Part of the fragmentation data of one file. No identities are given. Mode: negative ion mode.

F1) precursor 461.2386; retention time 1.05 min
59.0125 (870) / 97.1130 (681) /
101.0228 (626) / 172.9131 (589) /
221.2771 (999) / 363.1625 (638)

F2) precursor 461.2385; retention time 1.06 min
50.0655 (717) / 91.9598 (741) /
206.7903 (733) / 221.2721 (999) /
303.0227 (806)

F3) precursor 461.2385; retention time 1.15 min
61.0364 (851) / 96.9547 (928) /
122.9812 (776) / 126.0362 (753) /
304.2932 (999) / 394.8657 (944)

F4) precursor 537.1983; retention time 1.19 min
129.0940 (65) / 151.0381 (83) /
176.0477 (69) / 297.1140 (96) /
312.0984 (92) / 327.1228 (999) /
330.1656 (71) / 504.1794 (69)

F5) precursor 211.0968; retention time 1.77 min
122.9687 (328) / 138.9635 (999) /
154.0001 (200) / 154.9588 (263) /
167.1073 (261)

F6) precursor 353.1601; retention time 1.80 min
52.8695 (663) / 56.5488 (620) /
145.0027 (893) / 152.4721 (676) /
167.1390 (661) / 221.2754 (999)

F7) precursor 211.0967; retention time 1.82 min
51.0474 (226) / 122.9686 (569) /
138.9638 (999) / 154.9589 (556)

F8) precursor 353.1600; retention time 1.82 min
66.9323 (952) / 285.7269 (999) /
322.8002 (998) / 335.8357 (918)

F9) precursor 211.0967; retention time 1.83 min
77.9112 (92) / 122.9697 (108) /
166.9577 (110) / 167.1067 (999) /
182.9543 (185) / 208.0970 (119) /
211.0968 (938)

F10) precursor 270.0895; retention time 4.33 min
93.0326 (28) / 94.0943 (19) /
102.0386 (28) / 107.0121 (21) /
119.0488 (142) / 151.0023 (292) /
217.8669 (56) / 217.8914 (32) /
241.0500 (207) / 256.0723 (999)

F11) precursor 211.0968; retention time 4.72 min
65.8231 (219) / 106.7929 (251) /
122.9684 (446) / 138.9638 (999) /
154.9590 (459) / 202.7291 (252)

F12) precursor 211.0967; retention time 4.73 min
52.9317 (468) / 53.9891 (413) /
100.9966 (364) / 138.9636 (999) /
166.9589 (790) / 167.1065 (584) /
174.8656 (418) / 182.9534 (638)

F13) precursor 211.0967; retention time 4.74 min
78.0947 (470) / 78.9739 (479) /
98.0013 (533) / 122.9687 (893) /
138.9632 (999) / 154.9591 (988) /
171.9618 (584)

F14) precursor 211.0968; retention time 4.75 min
53.9104 (419) / 122.9687 (767) /
138.9637 (999) / 182.9532 (825) /
191.1119 (506)

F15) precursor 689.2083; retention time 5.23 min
67.9675 (36) / 147.0438 (999) /
304.2971 (68) / 310.9295 (39) /
428.3729 (35) / 640.6575 (36)

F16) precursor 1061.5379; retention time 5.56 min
85.0280 (211) / 89.0227 (642) /
101.0228 (744) / 113.0229 (248) /
119.0328 (256) / 167.1066 (999) /
185.1165 (739) / 221.2809 (387) /
295.2567 (208) / 548.7810 (188)

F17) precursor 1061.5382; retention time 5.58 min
141.1562 (503) / 221.2754 (999) /
325.3440 (597) / 457.9487 (624) /
531.6001 (659)
